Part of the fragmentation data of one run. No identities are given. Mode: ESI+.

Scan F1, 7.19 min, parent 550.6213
107.963:70 272.115:65 298.344:72 299.360:86 381.258:79 422.506:84 507.298:144 511.293:149 512.321:68 550.621:999

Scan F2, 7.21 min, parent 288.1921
118.064:42 146.059:68 147.065:75 158.056:86 162.057:50 175.062:517 186.054:281 188.073:59 286.180:684 288.196:999

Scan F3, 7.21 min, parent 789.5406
189.088:149 207.102:146 233.080:184 261.073:119 279.086:333 280.081:108 297.096:245 617.402:277 729.513:132 789.550:999

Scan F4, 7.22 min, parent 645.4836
179.099:71 229.040:45 260.178:63 262.166:51 347.254:53 379.258:47 476.275:49 643.285:243 643.538:59 645.489:999

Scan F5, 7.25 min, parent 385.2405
102.012:233 103.012:21 118.973:107 160.995:848 161.997:31 162.992:55 273.119:999 274.121:168 275.114:92 385.244:462

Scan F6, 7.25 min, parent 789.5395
207.101:353 235.097:327 279.086:999 297.097:531 353.161:272 385.241:237 505.276:394 617.409:268 729.524:351 786.597:284

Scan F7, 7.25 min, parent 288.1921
146.061:251 147.065:161 174.057:90 175.062:999 184.073:88 186.054:635 187.060:147 188.072:360 189.075:115 286.183:847

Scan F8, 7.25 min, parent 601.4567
83.086:57 219.172:62 260.175:59 265.105:56 287.184:51 576.880:44 598.368:43 598.887:51 599.398:94 601.464:999

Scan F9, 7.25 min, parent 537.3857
173.119:93 256.133:77 257.133:74 286.186:143 353.266:96 370.201:96 534.338:63 534.503:82 535.401:77 537.390:999

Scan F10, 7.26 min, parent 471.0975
153.040:40 172.112:87 175.113:40 226.021:36 286.035:41 307.104:41 311.296:38 429.303:40 468.446:55 469.384:999

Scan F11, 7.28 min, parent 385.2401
102.012:409 118.980:79 119.969:32 147.051:35 160.993:866 231.093:56 273.120:999 274.126:115 275.120:102 385.245:454

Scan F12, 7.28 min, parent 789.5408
207.105:395 233.082:268 261.076:366 279.086:999 297.096:781 298.099:236 353.155:368 505.277:450 729.531:283 786.581:462

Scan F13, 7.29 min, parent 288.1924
147.068:118 159.066:97 175.063:541 176.069:57 186.053:258 187.061:48 188.068:172 201.069:47 286.180:533 288.196:999

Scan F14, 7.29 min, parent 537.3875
197.129:386 251.077:439 258.146:346 333.123:426 363.173:320 495.296:346 497.284:359 497.377:373 534.508:613 535.380:999

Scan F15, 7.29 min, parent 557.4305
89.057:912 254.066:956 301.167:999 302.153:912 431.184:825 509.842:999 522.513:825 523.461:999 553.424:825 555.415:825

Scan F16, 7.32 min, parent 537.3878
171.004:25 223.132:29 283.245:24 333.111:28 353.156:31 369.207:31 461.437:25 534.352:24 534.507:53 537.393:999

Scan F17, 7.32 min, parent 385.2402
102.012:231 103.015:54 118.976:57 160.993:496 162.004:57 228.134:56 231.089:62 273.119:999 274.121:108 382.279:67

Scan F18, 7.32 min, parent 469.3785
116.047:55 172.117:114 174.118:41 288.032:37 288.191:47 363.814:65 431.338:60 466.248:39 466.436:101 469.385:999

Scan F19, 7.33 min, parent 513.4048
89.003:57 115.022:76 176.151:57 347.990:60 411.312:48 443.312:64 451.401:53 471.376:62 510.315:73 513.411:999

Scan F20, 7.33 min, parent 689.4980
122.101:83 241.079:83 260.173:118 261.155:93 289.209:83 348.228:104 465.259:86 577.360:273 687.433:121 689.506:999

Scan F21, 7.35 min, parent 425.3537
175.155:46 263.230:36 322.128:65 341.352:49 365.261:65 407.286:63 423.326:205 425.358:999

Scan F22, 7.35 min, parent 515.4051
116.050:81 130.160:78 143.014:133 172.113:102 241.227:97 288.029:70 330.221:68 350.325:70 353.338:70 513.411:999

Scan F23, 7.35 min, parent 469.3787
116.050:173 172.117:261 234.045:57 314.074:67 362.272:60 425.327:98 428.290:67 466.442:62 467.365:116 469.384:999

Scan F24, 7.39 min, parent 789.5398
189.088:206 207.100:170 233.079:386 251.092:249 261.079:263 279.085:619 297.097:886 353.156:198 729.529:175 789.547:999

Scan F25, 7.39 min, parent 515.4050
89.006:144 133.046:167 143.018:677 145.010:152 161.043:120 395.389:140 419.250:117 512.393:124 512.515:210 513.412:999

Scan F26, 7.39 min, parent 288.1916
146.061:88 159.065:80 174.051:67 175.063:462 176.065:76 186.052:366 188.072:45 189.077:126 286.181:558 288.194:999

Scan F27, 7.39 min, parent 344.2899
95.043:58 174.060:75 198.079:61 230.151:139 260.209:78 299.147:61 328.254:214 329.270:214 342.252:72 344.294:999

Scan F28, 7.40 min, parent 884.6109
284.158:180 302.175:229 339.106:213 374.166:291 375.164:188 392.169:213 600.348:332 712.472:287 824.620:205 884.618:999

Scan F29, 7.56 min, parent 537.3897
269.052:12 284.157:10 369.215:16 370.199:18 371.206:11 377.954:9 476.398:14 493.381:10 535.475:9 537.393:999

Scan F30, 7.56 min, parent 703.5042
147.121:74 260.177:153 322.165:74 350.155:69 368.129:82 461.244:69 479.256:204 490.299:79 591.373:259 703.511:999

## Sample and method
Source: Pseudomonas aeruginosa
Mass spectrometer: microTOF LC
Strain: PA14
Extract: ethyl acetate/methanol
Genotype: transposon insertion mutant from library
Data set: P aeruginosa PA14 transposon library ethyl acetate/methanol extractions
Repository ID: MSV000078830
